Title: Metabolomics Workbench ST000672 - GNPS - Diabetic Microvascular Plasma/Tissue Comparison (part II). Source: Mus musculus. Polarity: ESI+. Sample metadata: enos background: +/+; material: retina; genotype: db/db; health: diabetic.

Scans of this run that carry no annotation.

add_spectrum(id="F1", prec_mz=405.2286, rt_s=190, MZ=np.array([405.229, 323.227, 364.251, 327.286, 345.223, 327.214, 193.090, 323.249, 149.025, 176.163]), height=np.array([100, 23, 6, 5, 3, 2, 2, 2, 1, 1]))

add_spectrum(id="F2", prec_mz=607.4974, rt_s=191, MZ=np.array([323.224, 607.497, 341.233, 487.204]), height=np.array([100, 78, 3, 2]))

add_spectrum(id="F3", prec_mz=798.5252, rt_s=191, MZ=np.array([798.519, 780.517, 184.072, 391.285, 762.498, 780.479, 149.023, 639.490, 657.467, 613.499]), height=np.array([100, 17, 11, 6, 5, 3, 2, 2, 1, 1]))

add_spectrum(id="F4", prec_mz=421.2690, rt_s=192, MZ=np.array([421.271, 169.026, 113.001, 326.037, 339.195, 314.002, 338.201, 339.212, 321.148, 341.256]), height=np.array([100, 78, 22, 10, 9, 7, 7, 3, 3, 3]))

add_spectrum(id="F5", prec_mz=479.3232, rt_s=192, MZ=np.array([479.324, 88.114, 59.063, 89.117, 419.220, 323.230, 402.232, 413.271, 123.114, 90.034]), height=np.array([100, 24, 20, 8, 5, 5, 2, 1, 1, 1]))

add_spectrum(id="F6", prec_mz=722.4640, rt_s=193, MZ=np.array([503.372, 644.389, 722.469, 704.450, 663.358, 687.449]), height=np.array([100, 80, 59, 6, 6, 2]))

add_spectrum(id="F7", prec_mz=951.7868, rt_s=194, MZ=np.array([667.517, 951.789, 892.473, 933.530, 891.531, 892.514, 934.523, 891.456, 184.076, 876.530]), height=np.array([100, 43, 15, 12, 10, 9, 9, 8, 8, 7]))

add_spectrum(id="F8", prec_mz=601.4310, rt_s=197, MZ=np.array([481.214, 413.320, 416.255, 541.231, 59.064, 543.375, 415.256, 541.297, 525.373, 133.088]), height=np.array([100, 57, 42, 20, 19, 18, 18, 14, 12, 10]))

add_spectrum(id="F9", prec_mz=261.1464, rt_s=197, MZ=np.array([98.976, 160.037, 140.003, 159.033, 99.982, 201.061, 141.004, 158.998, 99.976, 141.039]), height=np.array([100, 29, 25, 25, 23, 21, 20, 18, 18, 8]))

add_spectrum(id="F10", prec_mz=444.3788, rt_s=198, MZ=np.array([444.379, 59.063, 427.304, 324.223, 184.076, 323.228, 315.183, 133.089, 311.299, 100.114]), height=np.array([100, 38, 12, 7, 4, 3, 3, 2, 2, 1]))

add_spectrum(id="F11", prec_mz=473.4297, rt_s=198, MZ=np.array([88.112, 473.428, 413.262, 301.145, 88.076, 414.254]), height=np.array([100, 91, 83, 3, 3, 2]))

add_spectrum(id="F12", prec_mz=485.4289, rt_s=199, MZ=np.array([485.428, 100.114, 444.249, 83.086, 468.332, 427.284, 384.256, 324.225, 370.342, 366.284]), height=np.array([100, 39, 19, 7, 6, 5, 4, 3, 3, 3]))

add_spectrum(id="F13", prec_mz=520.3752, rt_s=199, MZ=np.array([520.375, 100.113, 83.081, 414.266, 177.112, 55.056, 59.063, 503.299, 398.035, 251.044]), height=np.array([100, 25, 3, 2, 2, 2, 1, 1, 1, 1]))

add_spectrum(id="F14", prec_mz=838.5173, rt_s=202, MZ=np.array([838.525, 697.500, 820.523, 679.493, 184.072, 803.497, 653.533, 802.506, 341.302, 794.530]), height=np.array([100, 20, 12, 5, 3, 3, 2, 2, 1, 1]))

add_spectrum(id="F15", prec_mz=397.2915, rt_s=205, MZ=np.array([397.290, 173.045, 155.033, 285.169, 380.190, 355.214, 296.188, 100.115, 173.030, 59.064]), height=np.array([100, 14, 12, 11, 6, 4, 4, 2, 2, 2]))

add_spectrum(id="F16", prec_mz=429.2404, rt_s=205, MZ=np.array([429.237, 369.208, 383.326, 88.114, 383.295, 100.113, 184.075, 102.134, 88.124, 85.027]), height=np.array([100, 5, 5, 2, 2, 2, 2, 2, 1, 1]))

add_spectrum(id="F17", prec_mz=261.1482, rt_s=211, MZ=np.array([98.976, 140.001, 99.980, 160.034, 159.033, 201.060, 158.996, 141.005, 141.039, 160.002]), height=np.array([100, 31, 24, 21, 20, 19, 19, 19, 14, 12]))

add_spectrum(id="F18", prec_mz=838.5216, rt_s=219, MZ=np.array([697.500, 820.536, 184.073, 679.489, 802.500, 803.500, 661.477, 341.304, 639.464, 821.507]), height=np.array([100, 95, 45, 29, 19, 11, 9, 7, 4, 4]))

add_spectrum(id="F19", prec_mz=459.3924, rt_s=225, MZ=np.array([459.392, 59.063, 399.294, 184.074, 88.115, 399.330, 417.319, 398.308, 237.102, 450.263]), height=np.array([100, 46, 14, 10, 9, 7, 6, 5, 5, 4]))

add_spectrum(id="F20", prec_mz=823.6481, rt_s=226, MZ=np.array([423.322, 823.654, 805.520, 664.502, 682.511, 787.507, 184.072, 788.516, 820.919, 780.476]), height=np.array([100, 72, 69, 51, 21, 13, 10, 9, 5, 5]))

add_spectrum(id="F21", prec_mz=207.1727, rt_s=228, MZ=np.array([207.173, 175.147, 189.114, 91.050, 191.007, 59.057, 105.072, 119.091, 56.981, 190.120]), height=np.array([100, 40, 22, 14, 12, 7, 7, 5, 3, 3]))

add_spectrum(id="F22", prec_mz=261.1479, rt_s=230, MZ=np.array([98.977, 159.997, 141.006, 139.999, 99.979, 201.066, 160.032, 158.996, 200.060, 219.088]), height=np.array([100, 43, 43, 39, 34, 26, 22, 16, 16, 10]))

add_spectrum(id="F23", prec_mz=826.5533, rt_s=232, MZ=np.array([826.548, 808.546, 184.073, 790.544, 436.343, 391.269, 808.471, 685.491, 767.437, 436.323]), height=np.array([100, 20, 10, 7, 5, 4, 3, 3, 2, 1]))

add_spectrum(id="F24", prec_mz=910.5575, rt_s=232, MZ=np.array([910.554, 892.545, 184.073, 876.546, 874.537, 864.509, 824.487]), height=np.array([100, 29, 19, 14, 3, 1, 1]))

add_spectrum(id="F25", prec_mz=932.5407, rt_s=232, MZ=np.array([932.538, 887.370, 749.472, 873.466, 846.467, 886.492, 731.458, 787.390, 806.431, 886.378]), height=np.array([100, 16, 7, 6, 5, 3, 2, 2, 2, 1]))

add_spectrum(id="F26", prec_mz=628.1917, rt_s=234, MZ=np.array([371.101, 355.070, 628.196, 445.119, 223.062, 267.000, 281.052, 429.089, 341.017, 207.032]), height=np.array([100, 88, 79, 25, 25, 24, 23, 22, 20, 8]))

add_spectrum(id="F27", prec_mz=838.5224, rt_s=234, MZ=np.array([820.529, 697.501, 184.073, 679.492, 802.506, 341.306, 661.479, 740.486, 653.533, 779.458]), height=np.array([100, 95, 61, 33, 20, 18, 8, 6, 6, 4]))

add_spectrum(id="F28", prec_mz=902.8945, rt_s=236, MZ=np.array([885.365, 886.368, 767.288, 807.318, 768.292, 689.242, 808.321, 649.210, 902.894]), height=np.array([100, 79, 9, 7, 4, 4, 3, 3, 3]))

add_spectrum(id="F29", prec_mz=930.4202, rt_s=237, MZ=np.array([930.423, 885.365, 767.282, 807.323, 689.241, 184.073, 649.205]), height=np.array([100, 73, 8, 5, 2, 2, 1]))

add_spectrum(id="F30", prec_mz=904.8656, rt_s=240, MZ=np.array([887.371, 885.364, 888.374, 904.867, 886.368, 769.293, 809.323, 889.374, 768.285, 691.244]), height=np.array([100, 24, 11, 9, 7, 7, 6, 4, 3, 2]))
